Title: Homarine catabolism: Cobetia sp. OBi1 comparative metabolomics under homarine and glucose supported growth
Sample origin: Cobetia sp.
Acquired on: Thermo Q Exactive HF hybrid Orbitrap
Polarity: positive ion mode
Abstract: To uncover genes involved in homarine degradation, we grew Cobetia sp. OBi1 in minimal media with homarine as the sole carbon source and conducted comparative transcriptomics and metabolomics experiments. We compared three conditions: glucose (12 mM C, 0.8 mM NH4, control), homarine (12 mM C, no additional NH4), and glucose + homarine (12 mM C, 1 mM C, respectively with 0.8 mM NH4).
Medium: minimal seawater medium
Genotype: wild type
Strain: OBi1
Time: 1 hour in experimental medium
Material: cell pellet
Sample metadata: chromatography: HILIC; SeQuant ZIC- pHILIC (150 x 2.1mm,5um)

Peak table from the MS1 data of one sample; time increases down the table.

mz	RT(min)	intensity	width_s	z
228.232	16.04	9.6e3	89	-
219.048	16.04	7.9e3	19	-
265.112	16.06	4.1e4	59	-
104.107	16.06	1.7e4	76	-
141.047	16.06	8.9e3	21	-
158.097	16.06	8.0e3	55	-
122.072	16.08	8.1e4	79	-
478.866	16.08	1.4e4	112	-
492.324	16.08	8.7e3	132	-
318.113	16.09	8.3e3	43	-
117.074	16.11	8.6e3	29	-
271.121	16.13	8.2e3	49	-
179.064	16.15	8.3e3	24	-
142.052	16.15	8.2e3	36	-
161.096	16.22	1.3e4	383	-
469.939	16.23	1.4e4	148	-
552.871	16.23	9.9e3	86	-
261.121	16.23	9.4e3	124	-
124.041	16.29	3.0e4	8	-
184.889	16.29	1.5e4	79	-
611.144	16.31	9.2e3	10	-
141.114	16.31	8.0e3	108	-
156.150	16.32	8.2e3	88	-
280.984	16.36	8.5e3	63	-
166.015	16.40	8.8e3	9	-
256.264	16.41	8.1e3	68	-
115.087	16.43	7.3e4	151	-
80.948	16.43	1.9e4	6	-
196.108	16.43	1.8e4	12	-
557.171	16.45	1.2e4	12	-
124.041	16.47	3.1e4	17	-
535.189	16.47	2.3e4	12	-
158.916	16.49	9.8e3	10	-
158.922	16.56	7.9e3	58	-
159.077	16.63	8.4e4	4	-
123.081	16.67	1.1e4	352	-
184.181	16.68	3.4e4	538	-
474.894	16.68	2.4e4	197	-
322.910	16.68	2.1e4	154	-
85.052	16.68	1.9e4	21	-
106.066	16.68	1.7e4	12	-
216.096	16.68	1.1e4	212	-
143.011	16.68	1.0e4	195	-
97.051	16.68	9.9e3	23	-
134.097	16.68	9.0e3	25	-
193.134	16.68	8.6e3	76	-
148.112	16.68	8.0e3	15	-
112.062	16.70	1.0e5	21	-
120.056	16.70	2.5e4	17	-
210.197	16.70	1.8e4	307	-
145.097	16.70	8.5e3	165	-
120.081	16.70	8.2e3	19	-
396.917	16.72	2.3e4	197	-
401.888	16.72	1.5e4	99	-
144.081	16.72	1.1e4	30	-
402.885	16.73	1.0e4	60	-
100.113	16.75	7.7e4	746	-
196.108	16.75	5.5e4	5	-
147.077	16.75	3.8e4	5	-
141.074	16.75	3.1e4	8	-
136.087	16.75	9.8e3	43	-
108.056	16.75	9.0e3	31	-
95.069	16.75	8.4e3	30	-
298.903	16.75	8.1e3	28	-
221.017	16.77	8.6e3	46	-
400.888	16.79	5.4e4	201	-
143.154	16.79	2.8e4	606	-
136.076	16.79	1.0e4	152	-
114.055	16.79	8.3e3	23	-
230.158	16.80	1.2e4	21	-
139.050	16.80	9.4e3	47	-
75.094	16.82	9.8e3	204	-
112.112	16.82	9.0e3	29	-
290.145	16.84	2.0e4	26	-
229.155	16.85	9.4e4	24	-
268.163	16.85	6.3e4	26	-
158.081	16.85	5.6e4	25	-
175.108	16.87	1.4e4	26	-
140.071	16.87	1.1e4	34	-
268.151	16.87	9.3e3	17	-
76.040	16.89	8.0e3	127	-
248.187	16.91	2.4e4	23	-
247.179	16.91	2.2e4	24	-
117.139	16.91	8.9e3	104	-
290.171	16.92	8.9e3	20	-
124.041	16.94	3.4e4	39	-
142.052	16.94	1.0e4	65	-
116.144	16.94	9.2e3	204	-
244.933	16.96	9.0e3	15	-
397.974	16.98	8.1e3	20	-
161.129	16.99	6.7e4	28	-
144.102	16.99	2.7e4	29	-
189.135	16.99	1.5e4	57	-
122.547	16.99	1.1e4	39	-
416.862	16.99	1.1e4	198	-
157.029	16.99	8.0e3	11	-
428.037	17.01	8.6e3	26	-
196.108	17.08	8.4e4	6	-
141.074	17.08	5.2e4	7	-
147.077	17.08	4.2e4	8	-
161.092	17.08	2.7e4	7	-
124.100	17.08	2.1e4	7	-
262.888	17.08	1.6e4	8	-
204.913	17.08	1.0e4	106	-
261.121	17.08	8.8e3	129	-
797.244	17.10	8.2e3	9	-
158.913	17.13	1.2e4	9	-
223.945	17.13	1.0e4	49	-
178.058	17.13	8.7e3	120	-
141.114	17.17	8.2e3	6	-
82.066	17.27	8.6e3	19	-
552.871	17.27	7.9e3	17	-
112.062	17.29	1.1e5	21	-
120.056	17.29	2.8e4	12	-
294.952	17.29	1.9e4	181	-
85.052	17.29	1.8e4	17	-
138.066	17.29	1.6e4	151	-
106.066	17.29	1.3e4	10	-
422.870	17.29	1.3e4	95	-
97.051	17.29	1.1e4	25	-
250.051	17.29	8.2e3	100	-
134.097	17.31	1.1e4	27	-
229.073	17.31	8.2e3	34	-
140.144	17.31	8.0e3	102	-
70.041	17.31	7.9e3	13	-
144.081	17.34	1.1e4	27	-
82.015	17.36	9.4e3	33	-
80.948	17.43	1.8e4	18	-
273.254	17.43	9.1e3	275	-
130.050	17.45	9.7e4	4	-
196.108	17.45	6.2e4	4	-
141.074	17.45	6.0e4	3	-
147.077	17.45	3.8e4	3	-
153.091	17.45	2.8e4	17	-
224.979	17.45	2.1e4	6	-
161.092	17.45	2.0e4	3	-
664.232	17.45	1.6e4	16	-
99.067	17.45	1.0e4	17	-
223.945	17.45	9.9e3	17	-
318.112	17.45	9.7e3	106	-
128.107	17.45	9.5e3	375	-
128.082	17.45	9.3e3	165	-
113.079	17.45	7.9e3	14	-
141.066	17.46	8.5e3	46	-
95.069	17.46	8.3e3	17	-
126.103	17.46	8.3e3	13	-
183.161	17.46	7.9e3	24	-
296.918	17.50	8.2e3	6	-
142.948	17.51	5.5e4	442	-
279.159	17.51	8.0e3	45	-
124.041	17.53	3.3e4	7	-
122.547	17.53	1.1e4	29	-
164.128	17.53	9.9e3	38	-
193.134	17.53	8.1e3	16	-
260.151	17.55	9.8e3	139	-
552.872	17.55	7.9e3	37	-
262.889	17.57	3.4e4	14	-
257.933	17.58	7.8e4	13	-
274.960	17.58	1.5e4	11	-
279.915	17.58	8.9e3	12	-
284.871	17.60	2.2e4	14	-
222.950	17.62	2.0e4	153	-
180.904	17.62	1.0e4	372	-
140.144	17.62	7.9e3	6	-
129.957	17.67	1.0e4	73	-
382.877	17.69	1.2e4	203	-
114.055	17.69	8.0e3	31	-
188.942	17.71	7.9e3	62	-
124.041	17.76	3.7e4	33	-
447.347	17.76	2.1e4	12	-
139.058	17.76	9.2e3	15	-
335.979	17.79	1.9e4	258	-
107.967	17.79	1.6e4	304	-
135.102	17.83	8.2e3	43	-
268.894	17.83	8.1e3	49	-
183.018	17.87	7.9e3	66	-
122.946	17.92	8.5e3	65	-
198.944	17.95	8.6e3	37	-
181.015	17.97	4.4e4	211	-
194.998	17.97	3.2e4	221	-
274.937	17.97	9.1e3	61	-
139.988	17.99	5.5e4	224	-
210.930	17.99	2.4e4	123	-
232.912	17.99	1.3e4	51	-
196.013	17.99	1.2e4	134	-
207.018	18.04	6.3e4	260	-
129.102	18.04	1.6e4	33	-
202.918	18.04	1.0e4	34	-
251.136	18.04	9.8e3	20	-
246.891	18.04	9.3e3	61	-
249.068	18.04	8.8e3	17	-
181.997	18.10	3.1e4	194	-
84.081	18.11	9.6e4	35	-
193.002	18.11	7.3e4	254	-
191.077	18.11	6.3e4	25	-
169.095	18.11	4.2e4	26	-
183.993	18.11	1.5e4	130	-
209.075	18.11	1.3e4	18	-
106.066	18.11	1.1e4	16	-
96.064	18.11	8.7e3	40	-
234.911	18.11	8.2e3	30	-
231.070	18.13	2.4e4	22	-
141.984	18.13	2.2e4	207	-
108.056	18.13	9.9e3	111	-
97.051	18.13	8.2e3	15	-
200.968	18.15	3.7e4	196	1
209.013	18.15	2.6e4	253	-
169.002	18.15	1.2e4	173	-
290.975	18.15	9.2e3	102	-
186.953	18.17	8.3e4	194	-
397.974	18.17	8.7e3	61	-
240.143	18.17	7.9e3	33	-
220.134	18.18	9.0e3	72	-
72.045	18.18	8.2e3	54	-
149.082	18.20	9.1e3	14	-
180.982	18.22	3.7e4	166	-
297.041	18.22	9.1e3	21	-
208.935	18.24	5.4e4	157	-
224.946	18.24	9.5e3	126	-
180.895	18.26	1.7e4	9	-
145.097	18.26	8.7e3	125	-
134.097	18.26	8.3e3	26	-
141.074	18.27	1.1e5	4	-
164.921	18.27	9.1e4	9	-
84.045	18.27	8.2e4	4	-
161.092	18.27	8.0e4	4	-
75.056	18.27	6.8e4	374	-
153.090	18.27	6.2e4	5	-
156.991	18.27	5.6e4	165	-
124.100	18.27	4.7e4	4	-
164.971	18.27	4.1e4	173	-
142.080	18.27	3.7e4	4	-
80.948	18.27	3.2e4	7	-
112.087	18.27	3.2e4	8	-
183.965	18.27	3.0e4	7	-
117.114	18.27	2.7e4	6	-
139.052	18.27	2.6e4	5	-
262.888	18.27	2.5e4	6	-
144.066	18.27	2.0e4	6	-
291.069	18.27	1.9e4	4	-
224.979	18.27	1.9e4	8	-
144.080	18.27	1.8e4	9	-
223.945	18.27	1.6e4	7	-
244.024	18.27	1.4e4	7	-
126.103	18.27	1.3e4	10	-
230.085	18.27	1.2e4	8	-
95.069	18.27	1.2e4	30	-
260.002	18.27	1.1e4	5	-
99.067	18.27	1.1e4	12	-
112.040	18.27	8.4e3	150	-
152.082	18.27	8.4e3	14	-
132.077	18.27	8.4e3	16	-
204.913	18.29	1.4e4	12	-
198.017	18.29	1.4e4	47	-
178.986	18.31	9.0e4	242	-
252.046	18.31	8.4e3	68	-
183.010	18.32	1.8e4	161	-
140.986	18.32	8.3e3	69	-
116.144	18.36	8.0e3	28	-
230.917	18.38	2.9e4	153	-
214.984	18.39	3.1e4	184	-
399.892	18.41	1.8e4	153	-
416.862	18.41	9.0e3	15	-
106.046	18.46	7.9e3	9	-
249.961	18.53	1.4e4	127	-
204.913	18.53	1.0e4	22	-
193.134	18.53	7.9e3	38	-
218.896	18.57	8.1e3	29	-
174.113	18.59	8.7e3	22	-
198.944	18.59	8.6e3	26	-
196.108	18.60	8.8e4	4	-
130.050	18.60	8.3e4	4	-
141.074	18.60	5.7e4	4	-
147.077	18.60	3.8e4	8	-
161.092	18.60	2.7e4	7	-
124.100	18.60	2.2e4	4	-
155.087	18.60	8.9e3	11	-
99.067	18.60	8.7e3	31	-
107.046	18.60	8.2e3	23	-
224.100	18.62	8.6e3	167	-
187.945	18.62	8.2e3	29	-
188.948	18.64	3.4e4	188	-
210.029	18.66	1.3e4	163	-
76.040	18.66	8.4e3	59	-
166.966	18.67	1.6e4	141	-
224.909	18.67	1.4e4	162	-
159.077	18.78	8.2e4	8	-
138.105	18.78	4.3e4	7	-
216.980	18.78	1.4e4	188	-
181.048	18.78	1.1e4	216	-
279.159	18.78	9.2e3	25	-
152.082	18.78	8.6e3	33	-
157.029	18.78	7.9e3	11	-
117.139	18.79	9.4e3	60	-
402.884	18.79	8.5e3	8	-
156.102	18.79	8.1e3	48	-
92.037	18.81	1.1e5	193	-
65.020	18.81	8.1e3	18	-
252.046	18.83	8.0e3	32	-
130.098	18.84	2.9e4	38	-
536.864	18.84	9.9e3	31	-
128.107	18.84	8.5e3	59	-
263.105	18.84	8.3e3	29	-
124.041	18.86	4.0e4	47	-
219.083	18.86	3.0e4	27	-
60.067	18.86	8.6e3	51	-
184.130	18.88	7.9e4	29	-
229.091	18.88	7.5e4	27	-
245.065	18.88	1.2e4	26	-
244.024	18.88	9.1e3	24	-
122.111	18.88	9.0e3	17	-
197.101	18.90	6.1e4	27	-
167.104	18.90	4.0e4	27	-
176.116	18.90	3.1e4	27	-
269.084	18.90	1.7e4	28	-
202.964	18.90	1.5e4	172	-
138.106	18.91	6.0e4	27	-
456.027	18.91	1.2e4	266	-
114.055	18.91	8.1e3	71	-
122.085	18.93	4.4e4	33	-
187.132	18.93	2.6e4	27	-
248.124	18.93	2.3e4	24	-
158.093	18.93	2.0e4	28	-
75.076	18.93	1.2e4	22	-
204.913	18.93	1.1e4	10	-
104.108	18.93	8.3e3	48	-
116.144	18.96	9.4e3	187	-
246.243	18.96	8.0e3	68	-
177.123	18.98	9.8e3	19	-
61.062	18.98	9.3e3	57	-
60.058	19.00	5.2e4	43	-
82.066	19.00	8.4e3	7	-
62.049	19.01	9.7e3	42	-
189.099	19.01	9.6e3	20	-
247.090	19.03	1.7e4	26	-
79.990	19.03	9.9e3	335	-
186.134	19.03	9.7e3	21	-
159.077	19.05	5.4e4	4	-
223.083	19.05	1.1e4	25	-
229.118	19.05	1.0e4	33	-
176.962	19.07	9.3e3	83	-
106.046	19.12	8.4e3	17	-
163.033	19.13	3.5e4	324	-
165.067	19.15	5.9e4	456	-
136.103	19.15	8.9e3	19	-
159.077	19.17	9.5e4	8	-
148.061	19.17	7.6e4	5	-
242.908	19.17	1.4e4	298	-
153.074	19.24	8.5e3	17	-
204.913	19.26	8.6e3	9	-
228.233	19.26	8.2e3	157	-
278.995	19.27	1.4e4	189	-
453.881	19.38	9.9e3	30	-
250.051	19.43	1.0e4	41	-
259.951	19.47	8.2e3	9	-
166.046	19.52	1.2e4	190	-
148.061	19.54	5.9e4	7	-
447.348	19.54	2.5e4	5	-
147.077	19.54	1.7e4	9	-
159.077	19.57	7.9e4	6	-
124.041	19.57	3.9e4	12	-
196.108	19.57	2.5e4	12	-
120.056	19.61	2.9e4	16	-
97.051	19.61	1.4e4	13	-
186.186	19.61	9.2e3	125	-
77.040	19.61	8.3e3	17	-
96.056	19.62	4.8e4	18	-
86.097	19.62	2.4e4	15	-
85.052	19.62	2.1e4	13	-
107.061	19.62	2.0e4	15	-
106.066	19.62	1.4e4	15	-
73.085	19.62	1.0e4	161	-
134.097	19.62	9.2e3	16	-
126.078	19.62	8.3e3	13	-
106.972	19.64	4.1e4	375	-
148.112	19.64	1.1e4	15	-
144.081	19.64	1.0e4	18	-
204.913	19.64	8.8e3	24	-
120.081	19.64	8.1e3	16	-
111.081	19.64	8.0e3	45	-
159.077	19.66	7.8e4	5	-
223.945	19.66	1.2e4	29	-
230.085	19.66	1.1e4	17	-
101.108	19.66	8.3e3	10	-
78.956	19.67	6.4e4	377	-
183.993	19.67	8.3e3	18	-
96.064	19.69	8.8e3	5	-
140.959	19.71	3.3e4	361	-
240.919	19.71	2.3e4	178	-
188.128	19.71	8.3e3	40	-
158.118	19.71	8.0e3	7	-
259.951	19.73	8.1e3	40	-
272.143	19.74	2.8e4	104	-
122.946	19.74	1.0e4	148	-
76.040	19.74	8.2e3	7	-
164.930	19.78	4.0e4	378	-
124.042	19.78	3.6e4	9	-
226.904	19.78	1.1e4	165	-
318.113	19.78	9.6e3	66	-
256.101	19.78	8.6e3	32	-
